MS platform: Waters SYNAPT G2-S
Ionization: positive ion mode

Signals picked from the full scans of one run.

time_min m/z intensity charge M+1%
8.64 645.399 9.6e2 - -
8.64 669.889 8.3e2 2 78
8.64 477.185 7.3e2 - -
8.64 242.885 6.2e2 - -
8.66 603.851 3.2e3 2 80
8.66 557.347 2.8e3 2 62
8.66 562.302 2.8e3 2 69
8.66 584.316 2.4e3 2 69
8.66 579.359 2.4e3 2 74
8.66 625.864 2.4e3 2 64
8.66 592.302 1.9e3 - -
8.66 606.328 1.9e3 - -
8.66 601.373 1.9e3 - -
8.66 570.290 1.6e3 2 87
8.66 614.316 1.6e3 - -
8.66 589.825 1.5e3 2 70
8.66 567.812 1.5e3 2 71
8.66 647.876 1.5e3 2 76
8.66 628.342 1.4e3 2 52
8.66 623.385 1.3e3 2 91
8.66 526.821 1.3e3 - -
8.66 1057.589 1.1e3 - -
8.66 636.328 1.1e3 - -
8.66 650.355 1.0e3 - -
8.66 611.838 9.9e2 - -
8.66 633.851 9.7e2 - -
8.66 1073.566 9.3e2 - -
8.67 540.289 3.2e3 2 63
8.67 504.250 3.2e3 2 53
8.67 535.333 3.1e3 2 54
8.67 469.294 3.1e3 2 55
8.67 969.536 2.8e3 1 51
8.67 526.263 2.4e3 2 62
8.67 548.276 2.3e3 2 56
8.67 501.773 2.2e3 2 72
8.67 964.581 2.0e3 1 47
8.67 523.785 2.0e3 2 78
8.67 460.782 2.0e3 - -
8.67 985.510 1.9e3 1 49
8.67 482.795 1.8e3 - -
8.67 545.798 1.8e3 - -
8.67 249.182 1.8e3 - -
8.67 1013.563 1.7e3 - -
8.67 504.807 1.7e3 2 56
8.67 493.256 1.6e3 - -
8.67 1008.609 1.5e3 - -
8.67 471.243 1.5e3 - -
8.67 1029.539 1.5e3 - -
8.67 485.271 1.1e3 - -
8.67 1052.633 1.0e3 - -
8.67 548.833 9.0e2 - -
8.67 279.231 7.6e2 - -
8.67 982.284 6.7e2 - -
8.67 1181.720 6.1e2 - -
8.70 460.224 2.8e3 2 48
8.70 941.485 2.6e3 1 45
8.70 416.198 2.3e3 - -
8.70 447.281 2.3e3 - -
8.70 815.479 2.2e3 - -
8.70 427.216 2.0e3 - -
8.70 405.203 2.0e3 - -
8.70 479.759 2.0e3 - -
8.70 400.342 1.9e3 - -
8.70 153.127 1.8e3 - -
8.70 438.768 1.7e3 - -
8.70 457.747 1.6e3 - -
8.70 463.262 1.5e3 - -
8.70 449.229 1.4e3 - -
8.70 441.245 1.1e3 - -
8.70 419.236 1.1e3 - -
8.72 683.399 3.2e3 1 56
8.72 386.198 2.7e3 - -
8.72 633.303 2.7e3 - -
8.72 589.277 2.5e3 - -
8.72 639.372 2.4e3 - -
8.72 595.346 1.9e3 - -
8.72 551.319 1.6e3 - -
8.72 507.290 1.5e3 - -
8.72 397.198 1.2e3 - -
8.72 1101.005 7.4e2 - -
8.73 254.083 2.8e3 - -
8.73 241.177 2.2e3 - -
8.73 441.225 1.8e3 - -
8.73 545.250 1.5e3 - -
8.73 1169.143 1.0e3 - -
8.75 388.341 1.8e3 - -
8.75 1099.723 1.3e3 - -
8.75 984.116 1.1e3 - -
8.75 1169.086 7.1e2 - -
8.75 1181.769 5.7e2 - -
8.75 1039.345 5.6e2 - -
8.77 329.230 2.2e3 - -
8.77 227.175 1.8e3 - -
8.77 301.177 1.7e3 - -
8.77 1038.575 7.0e2 - -
8.78 1099.660 5.6e2 - -
8.80 191.179 3.2e3 - -
8.80 195.101 2.6e3 - -
8.80 309.182 2.2e3 - -
8.80 253.216 2.1e3 - -
8.80 135.117 1.4e3 - -
8.80 302.078 6.4e2 - -
8.82 186.185 1.8e3 - -
8.82 237.146 1.4e3 - -
8.82 149.132 6.6e2 - -
8.82 1169.316 6.2e2 - -
8.82 146.961 4.7e2 - -
8.85 397.234 2.2e3 - -
8.86 1099.486 9.8e2 - -
8.86 118.065 6.1e2 - -
8.88 112.967 1.2e3 - -
8.88 440.153 7.1e2 - -
8.88 1100.722 6.6e2 - -
8.90 388.341 2.2e3 - -
8.90 344.314 2.1e3 - -
8.90 209.154 1.5e3 - -
8.90 1039.171 7.0e2 - -
8.90 481.182 5.1e2 - -
8.90 325.234 5.0e2 - -
8.90 161.132 4.8e2 - -
8.91 465.208 1.4e3 1 40
8.91 184.885 1.3e3 - -
8.91 307.188 1.0e3 - -
8.91 351.214 6.3e2 - -
8.91 259.167 5.7e2 - -
8.93 464.173 2.2e3 - -
8.93 235.167 8.4e2 - -
8.93 439.147 7.9e2 - -
8.93 1039.405 7.3e2 - -
8.95 241.884 3.0e3 - -
8.95 422.144 1.8e3 - -
8.95 283.187 1.6e3 - -
8.95 420.186 6.3e2 - -
8.95 327.251 6.3e2 - -
8.97 375.214 2.6e3 - -
8.97 461.175 6.4e2 - -
8.97 173.079 6.4e2 - -
8.99 275.161 3.1e3 - -
8.99 179.107 8.4e2 - -
8.99 1100.841 6.8e2 - -
8.99 442.192 4.8e2 - -
9.01 387.136 1.5e3 - -
9.01 424.182 1.4e3 - -
9.01 374.167 6.4e2 - -
9.01 436.344 5.8e2 - -
9.01 423.146 5.6e2 - -
9.03 140.951 5.8e2 - -
9.04 339.250 1.7e3 - -
9.04 295.225 1.0e3 - -
9.04 251.162 9.9e2 - -
9.04 1157.585 7.2e2 - -
9.06 257.150 2.8e3 - -
9.06 462.173 2.1e3 - -
9.06 371.162 2.1e3 - -
9.06 255.193 1.9e3 - -
9.06 428.372 1.7e3 - -
9.08 265.131 6.8e2 - -
9.08 504.174 6.4e2 - -
9.10 271.187 1.7e3 - -
9.10 149.132 1.1e3 - -
9.10 424.144 9.6e2 - -
9.10 503.204 6.8e2 - -
9.11 469.165 1.0e3 - -
9.11 237.221 7.4e2 - -
9.14 315.194 3.2e3 - -
9.14 299.219 2.5e3 - -
9.14 223.169 2.0e3 - -
9.14 468.169 1.4e3 - -
9.14 305.208 1.0e3 - -
9.14 1169.264 7.2e2 - -
9.16 267.156 1.1e3 - -
9.16 301.141 1.0e3 - -
9.17 156.890 6.8e2 - -
9.17 421.147 5.2e2 - -
9.17 453.343 4.7e2 - -
9.19 125.986 4.2e2 - -
9.21 435.211 2.7e3 - -
9.21 291.193 6.6e2 - -
9.21 346.135 5.3e2 - -
9.24 416.372 1.7e3 - -
9.26 372.346 1.8e3 - -
9.29 240.886 4.8e2 - -
9.30 265.177 9.3e2 - -
9.30 179.107 7.2e2 - -
9.30 215.143 5.1e2 - -
9.32 133.065 2.8e3 - -
9.32 177.127 2.6e3 - -
9.32 176.119 1.9e3 - -
9.32 275.110 1.7e3 - -
9.32 293.208 1.6e3 - -
9.32 209.153 1.5e3 - -
9.32 159.116 6.1e2 - -
9.34 721.920 1.9e3 2 86
9.34 719.442 1.7e3 2 83
9.34 312.361 1.7e3 - -
9.34 732.385 1.3e3 - -
9.34 729.908 1.2e3 2 90
9.34 743.934 1.1e3 - -
9.34 741.456 1.0e3 - -
9.34 318.240 9.8e2 - -
9.34 267.157 4.2e2 - -
9.35 675.417 3.1e3 2 67
9.35 685.882 2.6e3 2 61
9.35 680.372 2.3e3 2 73
9.35 697.430 2.1e3 2 86
9.35 707.894 1.7e3 2 81
9.35 710.372 1.7e3 2 99
9.35 702.386 1.6e3 2 99
9.35 383.308 1.1e3 - -
9.35 724.399 1.0e3 2 88
9.35 405.134 7.4e2 - -
9.37 658.359 3.0e3 2 69
9.37 666.346 2.9e3 2 74
9.37 663.869 2.6e3 2 68
9.37 688.358 2.1e3 2 76
9.37 644.890 8.2e2 2 98
9.37 667.408 7.3e2 - -
9.37 302.079 5.7e2 - -
9.39 641.856 3.1e3 2 65
9.39 644.333 2.9e3 2 76
9.39 636.346 2.8e3 2 75
9.39 619.843 2.7e3 2 67
9.39 614.333 2.6e3 2 77
9.39 425.373 1.3e3 - -
9.39 601.366 8.3e2 - -
9.39 326.377 6.6e2 - -
9.39 263.198 5.2e2 - -
9.39 213.164 5.0e2 - -
9.39 121.966 4.7e2 - -
9.41 587.366 3.3e3 2 70
9.41 622.320 2.7e3 2 60
9.41 565.352 2.3e3 2 72
9.41 570.307 2.3e3 2 48
9.41 597.829 2.3e3 2 67
9.41 600.308 2.1e3 2 67
9.41 592.320 2.1e3 2 82
9.41 578.295 1.9e3 2 70
9.43 545.816 3.1e3 2 71
9.43 523.803 2.6e3 2 67
9.43 543.339 2.1e3 2 48
9.43 521.326 1.8e3 2 42
9.43 575.816 1.7e3 2 64
9.43 553.802 1.5e3 2 56
9.43 526.280 1.4e3 - -
9.43 548.294 1.4e3 2 61
9.43 556.281 1.4e3 - -
9.43 531.791 1.3e3 - -
9.43 435.139 1.1e3 - -
9.43 1024.618 1.1e3 - -
9.43 1029.571 1.1e3 - -
9.43 1068.646 8.2e2 - -
9.43 1073.596 7.3e2 - -
9.43 491.299 6.4e2 - -
9.43 143.959 5.7e2 - -
9.43 102.954 5.1e2 - -
9.43 504.173 4.9e2 - -
9.45 501.790 2.8e3 2 61
9.45 941.522 2.2e3 1 52
9.45 479.777 2.0e3 2 71
9.45 980.591 1.9e3 1 59
9.45 985.547 1.7e3 - -
9.45 1001.523 1.6e3 1 55
9.45 105.033 1.6e3 - -
9.45 504.268 1.5e3 2 55
9.45 499.313 1.5e3 - -
9.45 482.255 1.5e3 2 63
9.45 105.070 1.5e3 - -
9.45 163.148 1.4e3 - -
9.45 534.268 1.3e3 - -
9.45 281.172 1.2e3 - -
9.45 1045.548 1.1e3 - -
9.45 512.255 1.1e3 - -
9.45 509.777 9.7e2 - -
9.45 118.065 9.5e2 - -
9.45 477.299 9.2e2 - -
9.45 487.764 8.7e2 - -
9.45 435.751 8.4e2 - -
9.45 349.161 6.5e2 - -
9.45 378.140 6.4e2 - -
9.45 658.361 5.6e2 - -
9.45 295.225 5.6e2 - -
9.47 913.469 3.0e3 1 51
9.47 897.495 2.9e3 1 54
9.47 936.565 2.6e3 1 54
9.47 957.495 2.0e3 1 51
9.47 457.765 1.6e3 2 49
9.47 460.243 1.4e3 - -
9.47 468.228 9.0e2 2 72
9.47 490.241 8.3e2 - -
9.47 438.142 7.2e2 - -
9.47 875.514 7.0e2 - -
9.47 419.166 6.0e2 - -
9.47 285.182 5.5e2 - -
9.47 161.132 5.4e2 - -
9.48 831.487 1.1e3 1 83
9.48 335.219 8.3e2 - -
9.48 221.117 6.9e2 - -
9.48 291.193 6.5e2 - -
9.48 140.951 5.2e2 - -
9.48 175.148 5.0e2 - -
9.50 329.208 2.5e3 - -
9.50 576.410 2.4e3 1 32
9.50 787.461 2.1e3 1 62
9.50 581.364 1.9e3 1 35
9.50 357.261 1.9e3 - -
9.50 620.436 1.5e3 - -
9.50 263.237 1.4e3 - -
9.50 625.391 1.3e3 - -
9.50 597.338 1.2e3 - -
9.50 641.365 1.1e3 - -
9.50 401.287 1.0e3 - -
9.50 559.383 7.5e2 - -
9.50 394.113 4.8e2 - -
9.52 743.435 2.7e3 1 55
9.52 537.339 2.3e3 1 28
9.52 532.383 2.1e3 - -
9.52 133.065 1.8e3 - -
9.52 553.313 1.4e3 1 43
9.52 515.356 1.0e3 - -
9.52 395.238 9.6e2 - -
9.52 121.065 7.6e2 - -
9.54 361.234 2.9e3 - -
9.54 261.043 2.4e3 - -
9.54 317.208 2.2e3 - -
9.54 465.259 2.0e3 - -
9.54 488.357 1.9e3 - -
9.54 509.287 1.5e3 - -
9.54 302.070 1.4e3 - -
9.54 279.052 1.4e3 - -
9.54 369.182 6.5e2 - -
9.54 595.346 6.4e2 - -
9.54 347.169 5.3e2 - -
9.54 236.168 5.1e2 - -
9.55 415.069 2.7e3 - -
9.55 507.294 1.2e3 - -
9.55 656.417 8.5e2 - -
9.55 551.320 7.8e2 - -
9.55 271.154 7.6e2 - -
9.55 386.160 6.8e2 - -
9.55 685.393 6.6e2 - -
9.55 315.180 6.2e2 - -
9.55 225.127 5.7e2 - -
9.55 233.189 5.5e2 - -
9.55 237.221 4.8e2 - -
9.58 496.304 2.6e3 1 33
9.58 463.267 1.7e3 - -
9.58 452.279 1.3e3 1 43
9.58 439.138 1.1e3 - -
9.58 479.278 1.1e3 - -
9.58 277.215 1.0e3 - -
9.58 375.216 9.8e2 - -
9.58 612.389 9.6e2 - -
9.58 669.417 7.8e2 - -
9.58 476.327 4.9e2 - -
9.58 630.477 4.7e2 - -
9.58 120.965 4.0e2 - -
9.58 128.962 3.9e2 - -
9.58 483.181 3.5e2 - -
9.60 177.164 2.9e3 - -
9.60 437.139 2.6e3 - -
9.60 523.304 2.5e3 - -
9.60 279.193 8.3e2 - -
9.60 385.155 7.2e2 - -
9.60 815.697 4.2e2 - -
9.60 454.373 3.6e2 - -
9.60 481.374 3.3e2 - -
9.61 271.226 2.7e3 - -
9.61 429.181 2.6e3 1 31
9.61 413.206 2.3e3 - -
9.61 408.252 7.5e2 - -
9.61 666.845 3.3e2 - -
9.61 675.922 3.2e2 - -
9.61 239.237 3.1e2 - -
9.61 239.889 3.0e2 - -
9.63 397.324 1.2e3 1 38
9.63 371.276 9.7e2 - -
9.63 415.302 9.7e2 - -
9.63 221.985 7.5e2 - -
9.63 235.205 7.0e2 - -
9.63 475.307 5.8e2 - -
9.63 302.076 5.5e2 - -
9.63 579.355 4.7e2 - -
9.63 251.200 4.2e2 - -
9.63 244.885 3.8e2 - -
9.63 626.366 3.2e2 - -
9.63 265.176 3.0e2 - -
9.65 273.184 2.1e3 - -
9.65 386.398 1.9e3 - -
9.65 219.990 1.8e3 - -
9.65 121.029 1.4e3 - -
9.65 381.084 1.4e3 - -
9.65 285.166 1.1e3 - -
9.65 379.083 7.0e2 - -
9.65 227.201 6.9e2 - -
9.65 655.870 3.9e2 - -
9.65 665.422 3.5e2 - -
9.67 125.965 5.4e2 - -
9.67 349.293 4.6e2 - -
9.67 194.118 4.3e2 - -
9.67 440.141 4.0e2 - -
